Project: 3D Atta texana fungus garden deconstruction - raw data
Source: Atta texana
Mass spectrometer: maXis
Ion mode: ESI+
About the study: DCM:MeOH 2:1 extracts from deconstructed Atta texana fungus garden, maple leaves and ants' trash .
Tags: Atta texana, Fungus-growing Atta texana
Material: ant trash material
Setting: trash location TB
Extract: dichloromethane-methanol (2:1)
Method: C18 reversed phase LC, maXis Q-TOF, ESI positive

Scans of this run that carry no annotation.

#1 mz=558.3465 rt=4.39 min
103.042 | 279
107.085 | 115
121.105 | 124
125.099 | 135
177.091 | 140
183.138 | 999
184.142 | 145
189.126 | 161
207.138 | 164
217.124 | 121
233.119 | 120
281.126 | 114
407.190 | 272
479.285 | 130
541.315 | 135
543.248 | 115
555.294 | 108
556.323 | 108

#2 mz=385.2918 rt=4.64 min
95.088 | 127
123.118 | 225
145.101 | 95
159.115 | 151
165.088 | 128
170.108 | 82
188.109 | 84
211.106 | 88
215.104 | 100
235.134 | 80
253.157 | 81
257.154 | 90
289.182 | 82
311.112 | 97
367.265 | 92
383.180 | 100
383.272 | 103
385.289 | 999

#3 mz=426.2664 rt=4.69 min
105.070 | 140
139.078 | 91
145.101 | 181
157.103 | 163
159.117 | 98
163.113 | 111
171.119 | 118
185.133 | 82
203.143 | 100
215.149 | 85
239.140 | 84
255.170 | 129
277.185 | 86
280.137 | 79
325.210 | 80
408.241 | 131
424.246 | 104
426.264 | 999

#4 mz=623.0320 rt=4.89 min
269.936 | 55
289.942 | 96
331.953 | 137
351.959 | 104
353.956 | 56
393.969 | 269
413.976 | 149
415.972 | 153
455.986 | 224
457.984 | 70
475.992 | 241
477.988 | 422
478.989 | 55
540.006 | 999
541.009 | 129
558.015 | 352
559.022 | 58
623.031 | 943

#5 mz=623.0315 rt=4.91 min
287.947 | 46
289.945 | 60
291.936 | 49
331.954 | 113
351.961 | 86
373.963 | 51
393.971 | 252
395.964 | 55
413.976 | 149
415.972 | 149
455.988 | 195
457.983 | 86
475.994 | 232
477.989 | 418
540.006 | 999
541.010 | 135
558.016 | 354
623.032 | 963

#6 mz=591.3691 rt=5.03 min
147.080 | 31
161.056 | 27
175.146 | 27
177.130 | 32
190.125 | 30
287.165 | 30
396.254 | 30
407.187 | 197
408.177 | 39
409.189 | 31
515.353 | 31
516.355 | 50
533.375 | 39
573.357 | 495
574.362 | 152
575.362 | 59
589.305 | 35
591.370 | 999

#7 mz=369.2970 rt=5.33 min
121.064 | 74
124.083 | 49
133.070 | 50
142.079 | 72
145.101 | 55
147.120 | 72
179.178 | 55
184.029 | 50
184.124 | 54
185.139 | 54
187.149 | 54
195.097 | 94
244.129 | 50
258.217 | 53
271.925 | 53
319.161 | 50
343.194 | 54
369.297 | 999

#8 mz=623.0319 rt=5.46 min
240.176 | 67
287.946 | 51
289.944 | 61
291.940 | 53
331.953 | 155
351.959 | 102
393.969 | 229
413.978 | 153
415.973 | 143
455.986 | 212
457.984 | 76
475.994 | 208
477.989 | 409
540.006 | 999
541.010 | 128
558.017 | 366
562.263 | 77
623.030 | 907

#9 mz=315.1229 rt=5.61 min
105.035 | 485
106.038 | 45
149.060 | 999
150.063 | 129

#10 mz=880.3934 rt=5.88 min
169.102 | 72
169.128 | 71
175.106 | 87
184.073 | 163
205.091 | 101
249.188 | 69
318.217 | 83
319.208 | 75
327.159 | 69
378.235 | 165
537.310 | 79
760.344 | 78
762.389 | 70
820.371 | 536
821.372 | 109
877.445 | 127
878.570 | 98
880.387 | 999

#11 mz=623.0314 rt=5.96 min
125.991 | 41
289.943 | 56
331.953 | 86
351.961 | 70
353.956 | 46
373.967 | 49
393.970 | 195
413.978 | 119
415.973 | 134
455.987 | 156
457.987 | 58
475.993 | 215
477.988 | 331
478.989 | 54
540.005 | 999
541.009 | 89
558.017 | 256
623.031 | 935

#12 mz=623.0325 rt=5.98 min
125.990 | 56
287.948 | 48
289.943 | 76
331.954 | 126
351.960 | 91
393.971 | 247
413.978 | 144
415.971 | 166
455.987 | 236
457.983 | 48
475.994 | 274
477.991 | 450
478.991 | 50
540.005 | 999
541.006 | 103
558.016 | 342
559.022 | 51
623.032 | 963

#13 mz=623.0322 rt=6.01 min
289.944 | 78
309.953 | 51
311.948 | 52
331.954 | 140
333.950 | 57
351.960 | 111
393.970 | 259
395.964 | 52
413.978 | 190
415.972 | 138
455.988 | 216
457.983 | 89
475.993 | 272
477.989 | 363
540.006 | 999
541.006 | 119
558.016 | 393
623.033 | 877

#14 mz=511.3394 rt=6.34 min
133.086 | 60
147.118 | 70
149.134 | 45
159.081 | 57
175.148 | 103
216.143 | 50
218.129 | 50
245.158 | 59
259.170 | 247
260.177 | 999
261.181 | 936
262.183 | 140
263.199 | 52
280.163 | 78
291.155 | 62
375.243 | 43
509.319 | 128
511.342 | 734

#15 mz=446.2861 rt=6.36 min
123.116 | 238
133.087 | 236
145.103 | 276
149.133 | 236
151.116 | 235
163.117 | 255
173.096 | 279
173.134 | 298
177.110 | 288
191.143 | 279
193.157 | 231
233.166 | 225
233.193 | 228
255.175 | 225
276.122 | 243
407.328 | 221
427.324 | 221
446.285 | 999

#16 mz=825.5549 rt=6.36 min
99.047 | 14
128.071 | 13
134.093 | 18
163.150 | 17
171.119 | 15
177.108 | 16
184.074 | 32
208.914 | 21
221.114 | 14
252.182 | 12
299.262 | 13
334.182 | 13
367.204 | 31
422.247 | 31
423.253 | 22
567.545 | 16
823.480 | 25
825.554 | 999

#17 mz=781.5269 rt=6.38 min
123.080 | 8
133.085 | 15
153.089 | 7
159.110 | 7
183.098 | 7
184.074 | 32
222.153 | 7
234.151 | 7
235.097 | 7
261.146 | 7
263.122 | 9
303.161 | 7
305.131 | 8
309.202 | 9
311.219 | 17
524.504 | 11
779.437 | 9
781.528 | 999

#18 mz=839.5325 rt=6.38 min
95.086 | 10
103.041 | 20
184.070 | 10
185.130 | 8
221.137 | 11
234.205 | 7
261.146 | 12
293.154 | 10
317.174 | 14
339.142 | 9
363.292 | 9
367.211 | 12
581.562 | 7
671.343 | 14
781.522 | 23
836.471 | 9
836.600 | 9
839.532 | 999

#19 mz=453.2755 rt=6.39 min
103.041 | 220
133.085 | 230
135.083 | 216
135.119 | 220
147.115 | 228
149.096 | 220
149.134 | 358
161.129 | 197
163.076 | 168
163.149 | 159
175.102 | 193
177.113 | 239
189.165 | 186
201.124 | 217
235.117 | 462
355.268 | 162
437.240 | 167
453.274 | 999

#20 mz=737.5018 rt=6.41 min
123.081 | 6
133.084 | 14
184.074 | 7
289.183 | 7
311.223 | 6
717.382 | 6
735.431 | 9
737.501 | 999

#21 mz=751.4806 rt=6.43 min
133.082 | 11
135.118 | 7
149.136 | 6
163.072 | 8
177.114 | 13
184.073 | 8
217.160 | 8
249.112 | 6
293.179 | 7
391.209 | 6
473.250 | 6
478.276 | 9
583.285 | 12
584.291 | 8
584.324 | 6
693.478 | 25
694.481 | 10
751.480 | 999

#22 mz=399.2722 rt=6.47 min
95.081 | 18
133.099 | 15
135.081 | 24
138.094 | 16
161.091 | 24
163.105 | 18
173.134 | 23
175.113 | 26
185.134 | 18
189.126 | 53
209.154 | 16
211.146 | 17
219.132 | 19
231.085 | 198
232.082 | 19
341.268 | 50
342.273 | 30
399.272 | 999

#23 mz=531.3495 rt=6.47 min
163.076 | 26
183.116 | 27
203.176 | 25
305.154 | 97
363.162 | 578
364.163 | 60
473.345 | 99
474.356 | 31
489.299 | 32
491.309 | 31
531.348 | 999

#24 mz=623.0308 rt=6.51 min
289.942 | 85
329.959 | 56
331.955 | 112
351.961 | 75
353.956 | 55
373.965 | 52
393.970 | 255
395.964 | 54
413.978 | 172
415.973 | 137
455.987 | 198
457.984 | 73
475.992 | 252
477.989 | 342
540.006 | 999
541.006 | 155
558.015 | 289
623.031 | 900

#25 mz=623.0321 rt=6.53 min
170.117 | 61
287.948 | 56
289.943 | 94
309.951 | 58
331.955 | 138
351.960 | 95
393.971 | 234
413.976 | 173
415.975 | 147
455.987 | 205
457.985 | 63
475.994 | 233
477.989 | 491
478.988 | 66
540.007 | 999
541.009 | 113
558.017 | 340
623.031 | 816

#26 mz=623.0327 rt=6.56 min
289.944 | 83
290.928 | 44
331.954 | 147
351.960 | 77
353.956 | 43
393.970 | 239
395.968 | 42
413.977 | 139
415.971 | 137
455.986 | 202
457.986 | 56
475.994 | 215
477.990 | 365
540.005 | 999
541.009 | 99
558.017 | 317
559.023 | 48
623.032 | 847

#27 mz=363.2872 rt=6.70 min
157.110 | 64
174.132 | 35
179.102 | 39
180.084 | 52
186.136 | 37
196.118 | 36
203.021 | 49
213.109 | 37
250.101 | 94
261.202 | 51
289.185 | 35
355.287 | 35
361.189 | 35
363.287 | 999

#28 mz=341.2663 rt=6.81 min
97.104 | 45
111.037 | 40
119.086 | 31
123.081 | 37
123.116 | 39
125.002 | 43
137.134 | 34
147.117 | 91
161.130 | 43
165.126 | 35
170.013 | 33
171.083 | 37
184.081 | 61
189.077 | 45
201.158 | 57
243.095 | 38
255.211 | 31
341.265 | 999

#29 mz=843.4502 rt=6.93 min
184.073 | 999
799.459 | 59
843.447 | 625

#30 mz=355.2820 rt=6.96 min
95.088 | 61
99.066 | 72
109.105 | 74
135.117 | 56
142.154 | 63
143.166 | 72
157.101 | 64
171.195 | 56
173.136 | 100
178.155 | 59
189.166 | 61
224.195 | 58
225.205 | 72
226.213 | 63
228.104 | 58
295.277 | 58
297.157 | 70
355.281 | 999

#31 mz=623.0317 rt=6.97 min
289.943 | 69
331.952 | 118
351.959 | 123
353.957 | 73
393.973 | 215
413.977 | 151
415.972 | 160
455.988 | 210
475.994 | 234
477.990 | 330
478.995 | 61
540.006 | 999
541.006 | 119
547.233 | 83
558.019 | 321
607.252 | 135
620.444 | 78
623.031 | 885

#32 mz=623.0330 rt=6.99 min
393.971 | 210
413.976 | 147
415.971 | 138
455.984 | 193
475.994 | 206
477.990 | 356
501.228 | 179
520.270 | 123
530.254 | 252
537.272 | 119
540.006 | 989
541.009 | 118
546.250 | 276
547.256 | 250
558.018 | 313
606.272 | 771
607.272 | 289
623.031 | 999

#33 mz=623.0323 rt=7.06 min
269.937 | 74
289.944 | 58
329.961 | 57
331.953 | 132
351.963 | 74
353.960 | 50
393.971 | 262
413.975 | 192
415.970 | 151
455.988 | 199
457.986 | 78
475.995 | 234
477.990 | 414
478.990 | 50
540.006 | 999
541.010 | 98
558.017 | 343
623.031 | 869

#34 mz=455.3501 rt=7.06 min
109.101 | 729
119.087 | 649
133.101 | 611
145.101 | 785
149.095 | 441
163.149 | 468
165.090 | 528
173.133 | 881
175.148 | 538
187.146 | 805
189.165 | 900
191.181 | 955
201.163 | 758
203.182 | 866
217.122 | 701
217.159 | 560
219.175 | 999
455.346 | 777

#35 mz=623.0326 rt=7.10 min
125.991 | 47
287.948 | 48
289.943 | 76
331.955 | 110
351.962 | 92
353.954 | 67
393.973 | 221
413.977 | 169
415.973 | 131
455.987 | 223
457.983 | 69
475.995 | 255
477.988 | 444
540.006 | 994
541.007 | 103
558.016 | 357
559.021 | 47
623.032 | 999

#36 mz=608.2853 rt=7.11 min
427.353 | 87
474.202 | 61
475.207 | 91
485.234 | 108
503.245 | 230
504.252 | 71
514.253 | 75
519.238 | 165
520.244 | 74
530.252 | 390
531.250 | 155
547.234 | 999
548.237 | 356
549.245 | 105
558.246 | 97
579.261 | 106
580.265 | 77
590.277 | 161

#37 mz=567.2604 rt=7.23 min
421.206 | 43
435.224 | 61
450.238 | 71
451.248 | 35
466.228 | 35
476.223 | 70
477.260 | 64
495.275 | 88
521.247 | 85
523.271 | 402
524.271 | 105
525.269 | 37
538.252 | 91
539.261 | 230
540.273 | 52
549.247 | 330
550.249 | 156
567.259 | 999

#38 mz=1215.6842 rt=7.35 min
139.079 | 65
151.076 | 55
203.109 | 54
240.152 | 45
249.157 | 47
293.173 | 59
389.188 | 50
411.371 | 54
412.391 | 46
607.257 | 348
608.265 | 151
609.256 | 48
625.266 | 999
626.265 | 405
627.275 | 104
629.241 | 78
749.440 | 46
753.512 | 50

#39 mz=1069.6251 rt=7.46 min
531.246 | 43
591.264 | 72
607.255 | 139
608.264 | 77
609.268 | 999
610.272 | 428
611.276 | 65
623.245 | 41

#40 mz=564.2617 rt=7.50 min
123.124 | 59
165.091 | 81
323.238 | 45
476.217 | 56
487.215 | 50
488.219 | 45
490.227 | 74
491.227 | 117
492.231 | 51
492.287 | 48
503.244 | 999
504.247 | 298
505.243 | 59
506.252 | 53
520.273 | 90
521.270 | 63
536.273 | 95
564.260 | 482

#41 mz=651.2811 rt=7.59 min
460.219 | 19
461.233 | 18
492.252 | 10
533.256 | 42
534.259 | 13
575.273 | 14
591.262 | 106
592.266 | 34
593.275 | 227
594.278 | 61
595.279 | 25
635.276 | 16
651.281 | 999

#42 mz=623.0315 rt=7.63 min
287.947 | 61
289.943 | 77
331.952 | 111
351.959 | 90
393.969 | 195
411.980 | 53
413.979 | 147
415.975 | 119
455.987 | 221
457.987 | 65
475.992 | 189
477.989 | 398
540.005 | 970
541.013 | 125
558.016 | 302
561.245 | 71
621.271 | 176
623.031 | 999

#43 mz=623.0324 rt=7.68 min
269.936 | 45
287.948 | 47
289.942 | 91
290.927 | 42
291.938 | 43
331.954 | 140
351.958 | 99
353.954 | 44
393.969 | 211
413.975 | 153
415.974 | 142
455.987 | 229
475.992 | 234
477.987 | 367
540.005 | 999
541.010 | 101
558.015 | 346
623.031 | 932

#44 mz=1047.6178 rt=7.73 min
533.257 | 42
535.274 | 72
591.258 | 310
592.263 | 115
593.276 | 999
594.279 | 340
595.281 | 58

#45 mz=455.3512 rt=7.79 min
107.086 | 483
109.101 | 572
121.100 | 452
133.101 | 829
135.116 | 420
147.118 | 378
149.134 | 526
161.132 | 602
163.147 | 374
177.163 | 504
187.151 | 399
189.164 | 416
201.164 | 393
269.230 | 420
367.263 | 999
437.347 | 475
453.334 | 643
455.348 | 676

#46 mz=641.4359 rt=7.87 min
157.122 | 94
389.247 | 161
424.368 | 112
447.297 | 114
505.336 | 134
508.280 | 94
535.271 | 160
552.265 | 151
563.391 | 108
579.260 | 228
581.264 | 94
607.261 | 148
621.273 | 116
638.431 | 103
639.280 | 999
639.336 | 102
639.442 | 239
641.431 | 444

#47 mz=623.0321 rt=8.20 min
289.942 | 72
290.928 | 50
331.956 | 127
351.958 | 95
353.955 | 52
373.964 | 50
393.970 | 240
413.978 | 140
415.971 | 153
455.987 | 240
457.983 | 55
475.995 | 210
477.991 | 439
540.007 | 999
541.011 | 130
558.017 | 352
559.017 | 61
623.033 | 879

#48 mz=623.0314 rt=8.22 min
269.935 | 48
287.947 | 41
289.943 | 81
290.927 | 53
331.955 | 104
351.961 | 71
393.971 | 180
395.967 | 42
413.976 | 138
415.971 | 139
455.985 | 188
457.982 | 57
475.992 | 226
477.989 | 330
540.005 | 999
541.009 | 133
558.018 | 317
623.032 | 892

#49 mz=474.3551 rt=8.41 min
147.116 | 33
169.053 | 26
197.083 | 15
232.101 | 20
250.105 | 54
362.230 | 368
363.234 | 73
364.242 | 16
442.330 | 16
474.355 | 999

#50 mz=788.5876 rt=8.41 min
136.110 | 82
138.089 | 49
164.107 | 58
168.102 | 58
182.117 | 177
183.120 | 56
184.074 | 753
185.078 | 80
192.099 | 53
200.129 | 104
210.113 | 417
211.116 | 67
228.123 | 999
229.127 | 123
393.299 | 113
394.297 | 115
533.252 | 55
593.274 | 74

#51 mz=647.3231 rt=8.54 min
217.123 | 49
235.133 | 76
263.129 | 73
459.222 | 75
460.221 | 70
461.227 | 56
475.267 | 37
520.247 | 40
533.252 | 207
534.260 | 67
587.305 | 180
587.392 | 45
588.301 | 61
592.270 | 433
593.278 | 263
594.279 | 115
645.493 | 246
647.322 | 999

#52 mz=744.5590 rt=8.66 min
124.087 | 95
135.119 | 80
184.072 | 311
244.226 | 272
247.165 | 76
306.316 | 152
324.327 | 419
325.334 | 102
405.352 | 181
406.358 | 131
423.361 | 142
532.507 | 103
550.518 | 999
551.522 | 339
568.530 | 120
601.522 | 95
603.537 | 170
604.537 | 84

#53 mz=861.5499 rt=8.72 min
149.060 | 83
163.112 | 108
219.174 | 73
415.175 | 999
416.180 | 255
471.238 | 819
472.240 | 211
527.300 | 708
528.302 | 241
563.226 | 150
564.229 | 56
581.237 | 110
583.362 | 68
619.291 | 102
675.353 | 110
731.419 | 103
732.419 | 59
861.550 | 61

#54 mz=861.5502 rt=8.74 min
149.060 | 146
163.113 | 165
219.171 | 143
342.174 | 60
378.195 | 82
415.176 | 999
416.178 | 367
471.238 | 887
472.238 | 226
527.301 | 684
528.305 | 264
563.231 | 144
581.236 | 110
619.297 | 100
676.359 | 64
731.415 | 101
800.523 | 74
861.557 | 192

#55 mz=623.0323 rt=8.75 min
269.938 | 52
289.943 | 105
290.923 | 52
331.953 | 119
351.960 | 96
353.955 | 60
373.964 | 45
393.970 | 215
413.978 | 124
415.973 | 133
455.986 | 160
457.985 | 86
475.993 | 212
477.988 | 404
540.005 | 950
541.008 | 126
558.017 | 302
623.031 | 999

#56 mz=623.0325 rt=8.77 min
269.935 | 53
289.942 | 89
290.927 | 52
329.958 | 79
331.956 | 80
351.960 | 104
353.954 | 54
393.972 | 274
413.977 | 157
415.975 | 117
455.988 | 195
457.985 | 55
475.993 | 230
477.990 | 382
540.006 | 999
541.010 | 90
558.018 | 366
623.032 | 955

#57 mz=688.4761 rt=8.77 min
165.091 | 54
234.146 | 41
244.134 | 69
251.091 | 203
262.143 | 57
280.155 | 37
290.142 | 72
308.150 | 194
309.155 | 55
404.203 | 48
516.329 | 179
574.327 | 34
576.349 | 116
628.454 | 294
629.457 | 102
630.459 | 34
686.459 | 91
688.475 | 999

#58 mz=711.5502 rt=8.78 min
123.114 | 50
189.173 | 51
216.140 | 75
234.145 | 67
244.131 | 113
262.145 | 129
276.264 | 136
280.151 | 105
288.120 | 81
290.134 | 115
306.130 | 80
308.147 | 999
309.148 | 197
326.159 | 97
364.208 | 64
368.201 | 60
382.211 | 47
711.545 | 79

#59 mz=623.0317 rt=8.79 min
269.939 | 54
289.944 | 100
290.928 | 59
291.939 | 62
331.953 | 135
351.959 | 85
353.953 | 65
393.971 | 260
413.976 | 127
415.973 | 158
455.985 | 209
457.982 | 56
475.994 | 229
477.990 | 384
540.005 | 885
541.010 | 91
558.017 | 314
623.032 | 999

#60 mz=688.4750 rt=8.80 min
234.149 | 32
244.130 | 57
251.087 | 35
262.142 | 49
280.154 | 59
290.137 | 63
306.135 | 31
308.147 | 164
309.155 | 50
326.161 | 42
404.202 | 44
516.330 | 94
517.329 | 42
576.348 | 62
628.454 | 223
629.457 | 87
686.461 | 100
688.476 | 999

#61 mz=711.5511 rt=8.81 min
210.076 | 97
228.088 | 115
234.151 | 110
244.134 | 196
262.145 | 211
264.119 | 106
276.271 | 138
280.156 | 92
288.122 | 80
290.137 | 203
306.135 | 72
308.148 | 999
309.148 | 164
326.160 | 178
364.208 | 85
368.208 | 97
610.472 | 91
711.549 | 108

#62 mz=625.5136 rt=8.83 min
262.107 | 42
264.123 | 99
282.131 | 47
393.970 | 46
477.989 | 62
540.005 | 125
541.008 | 47
558.014 | 52
622.030 | 999
623.031 | 366

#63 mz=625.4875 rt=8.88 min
181.122 | 44
189.163 | 101
217.159 | 42
271.205 | 40
455.985 | 44
477.991 | 60
540.006 | 152
541.012 | 47
558.020 | 42
622.030 | 999
623.031 | 326
625.486 | 106

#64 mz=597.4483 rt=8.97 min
203.068 | 35
411.362 | 416
412.364 | 144
443.350 | 42
444.348 | 18
469.364 | 32
487.376 | 56
597.449 | 999

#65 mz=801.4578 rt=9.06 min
184.073 | 69
472.150 | 124
473.155 | 48
492.174 | 268
493.177 | 42
522.187 | 50
533.253 | 480
534.256 | 161
592.264 | 396
593.274 | 999
594.276 | 337
595.281 | 65
801.456 | 559

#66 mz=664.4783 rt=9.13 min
234.148 | 129
260.125 | 164
278.141 | 221
306.139 | 110
324.151 | 134
334.201 | 135
380.205 | 129
440.231 | 130
446.331 | 121
492.327 | 125
550.373 | 110
552.352 | 710
553.358 | 144
604.465 | 173
622.038 | 153
661.503 | 218
662.493 | 269
664.479 | 999

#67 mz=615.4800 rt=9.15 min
177.088 | 999
178.090 | 65
193.119 | 498
309.204 | 92
337.234 | 173
469.348 | 87

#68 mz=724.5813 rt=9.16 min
149.098 | 126
165.091 | 401
173.133 | 136
255.170 | 150
277.176 | 181
279.131 | 143
335.195 | 999
336.143 | 149
336.200 | 214
353.204 | 328
391.260 | 370
411.357 | 124
423.356 | 134
465.329 | 627
466.332 | 437
521.398 | 227
679.517 | 463
680.539 | 130

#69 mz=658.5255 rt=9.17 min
118.087 | 56
151.075 | 140
169.048 | 352
177.052 | 57
179.033 | 111
195.064 | 306
197.080 | 178
221.046 | 418
222.053 | 79
223.059 | 332
237.223 | 66
239.054 | 190
241.072 | 999
242.075 | 121
259.078 | 93
297.129 | 113
310.196 | 74
437.343 | 81

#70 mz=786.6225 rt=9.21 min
133.101 | 93
165.091 | 999
166.092 | 136
184.074 | 309
191.107 | 191
195.007 | 97
203.104 | 157
205.119 | 244
207.211 | 101
277.178 | 296
311.073 | 121
344.225 | 99
427.351 | 161
429.374 | 128
439.356 | 147
578.557 | 116
705.541 | 325
706.549 | 144

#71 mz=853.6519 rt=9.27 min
153.093 | 54
288.154 | 129
295.121 | 66
306.172 | 132
307.172 | 64
316.157 | 77
317.159 | 69
332.146 | 86
333.157 | 51
334.163 | 999
335.167 | 140
350.158 | 95
352.180 | 605
353.179 | 170
389.207 | 54
519.341 | 149
520.348 | 68
853.643 | 205

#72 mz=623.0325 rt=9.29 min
211.093 | 85
291.937 | 73
311.950 | 78
331.953 | 126
351.964 | 96
393.971 | 226
413.977 | 225
415.970 | 115
437.340 | 108
455.987 | 194
457.982 | 69
475.991 | 261
477.989 | 523
478.987 | 85
540.007 | 999
541.010 | 125
558.012 | 298
623.031 | 996

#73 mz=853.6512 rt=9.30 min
242.150 | 60
243.143 | 44
260.171 | 54
288.160 | 116
289.159 | 49
306.171 | 222
308.152 | 50
316.153 | 109
332.151 | 97
334.166 | 901
335.164 | 144
350.162 | 114
352.175 | 999
353.178 | 225
464.300 | 67
506.301 | 43
519.354 | 63
853.652 | 284

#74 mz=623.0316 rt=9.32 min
269.934 | 85
287.945 | 73
289.946 | 52
291.938 | 66
329.960 | 61
331.956 | 126
351.960 | 123
353.961 | 57
393.972 | 254
413.978 | 153
415.974 | 160
455.986 | 188
475.996 | 240
477.990 | 407
540.006 | 945
541.004 | 98
558.018 | 262
623.034 | 999
